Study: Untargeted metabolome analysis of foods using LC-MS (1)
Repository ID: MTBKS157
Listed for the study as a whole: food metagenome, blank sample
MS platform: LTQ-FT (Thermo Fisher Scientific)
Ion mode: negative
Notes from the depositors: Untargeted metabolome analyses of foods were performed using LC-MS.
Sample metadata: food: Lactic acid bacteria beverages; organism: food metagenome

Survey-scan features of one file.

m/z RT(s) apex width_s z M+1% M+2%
502.205 2482 7.3e3 11 - - -
450.507 2482 7.0e3 16 - - -
520.717 2482 6.5e3 16 - - -
518.093 2482 6.4e3 18 - - -
559.455 2482 6.3e3 16 - - -
671.970 2482 6.3e3 16 - - -
560.762 2482 6.0e3 16 - - -
713.384 2482 6.0e3 9 - - -
1118.884 2482 5.5e3 16 - - -
883.441 2482 5.5e3 18 2 55 -
727.864 2482 5.5e3 7 - - -
1129.418 2482 5.5e3 16 - - -
481.781 2482 5.2e3 11 - - -
1110.421 2482 5.1e3 18 - - -
480.174 2482 4.5e3 16 - - -
564.278 2482 4.4e3 16 - - -
749.429 2482 4.3e3 13 - - -
449.944 2482 4.3e3 16 - - -
527.076 2482 4.2e3 21 - - -
451.071 2482 3.9e3 13 - - -
537.578 2482 3.7e3 16 - - -
519.964 2482 3.7e3 18 - - -
750.992 2482 3.6e3 16 - - -
613.793 2484 1.7e4 14 - - -
690.515 2484 1.6e4 12 - - -
789.158 2484 1.2e4 12 - - -
394.586 2484 8.4e3 11 - - -
424.937 2484 8.1e3 14 - - -
502.196 2484 6.3e3 12 - - -
793.410 2484 6.3e3 12 - - -
460.348 2484 6.2e3 14 - - -
957.138 2484 3.7e3 16 - - -
368.280 2484 3.6e3 14 - - -
875.881 2487 2.4e4 14 2 123 -
1250.636 2487 1.6e4 14 1 73 -
905.941 2487 7.3e3 16 1 52 -
1212.023 2487 5.7e3 12 - - -
768.431 2487 4.7e3 12 - - -
1379.679 2489 1.1e4 12 1 68 -
690.501 2489 7.4e3 12 - - -
789.141 2489 5.5e3 19 - - -
1073.460 2489 3.8e3 14 1 44 -
1204.569 2492 1.5e4 12 1 65 23
613.779 2492 7.7e3 27 - - -
986.926 2492 6.6e3 12 2 99 -
613.763 2492 5.5e3 14 - - -
673.356 2492 5.4e3 14 1 42 -
1078.560 2494 6.0e3 31 - - -
720.357 2494 4.8e3 9 1 36 -
797.810 2494 3.8e3 11 2 112 -
1225.607 2496 1.3e4 30 1 66 20
1260.578 2496 1.1e4 12 1 65 24
1229.542 2496 4.1e3 11 - - -
613.806 2499 6.6e3 24 - - -
906.442 2499 6.6e3 11 - - -
457.245 2499 6.2e3 23 1 20 -
1175.579 2499 6.1e3 11 2 105 -
882.940 2499 4.8e3 32 - - -
957.481 2499 4.8e3 21 - - -
1381.025 2499 3.8e3 19 - - -
394.591 2499 3.6e3 26 - - -
880.882 2501 1.5e4 11 - - -
179.056 2501 1.4e4 238 - - -
225.062 2501 1.2e4 28 - - -
1131.514 2501 8.2e3 19 1 62 -
906.335 2501 6.1e3 7 2 115 -
896.936 2503 1.5e4 12 2 91 -
873.934 2503 1.3e4 14 1 53 -
974.375 2503 1.0e4 15 1 38 12
1446.876 2506 1.5e4 12 1 72 28
790.447 2506 3.6e3 15 - - -
789.188 2506 3.5e3 19 - - -
910.426 2508 2.5e4 12 1 45 27
437.277 2508 2.3e4 29 1 23 -
937.445 2508 1.3e4 12 1 43 -
877.446 2508 8.9e3 15 1 28 -
617.340 2508 8.5e3 27 1 25 -
936.401 2508 7.2e3 12 2 107 -
918.870 2508 5.6e3 17 2 89 -
1018.401 2508 3.7e3 12 - - -
808.422 2510 4.2e3 10 1 37 -
957.468 2513 1.3e4 13 1 49 11
1095.003 2513 5.2e3 18 2 92 -
882.436 2513 5.1e3 13 - - -
794.855 2516 2.0e4 13 2 66 -
1123.544 2516 5.3e3 18 1 50 -
341.109 2518 9.6e3 62 - - -
551.320 2518 9.2e3 39 1 34 -
1221.689 2521 8.0e3 13 1 67 35
1300.654 2521 7.2e3 16 1 99 30
1166.575 2521 3.6e3 13 2 185 -
791.335 2521 3.5e3 10 2 81 -
781.885 2523 4.7e3 16 2 81 -
789.139 2523 4.2e3 43 - - -
771.340 2526 2.7e4 11 2 69 -
690.497 2526 5.4e3 32 - - -
807.334 2526 4.5e3 14 - - -
870.374 2532 1.3e4 14 2 82 -
879.428 2532 6.6e3 43 1 40 -
1128.499 2532 3.7e3 14 1 71 -
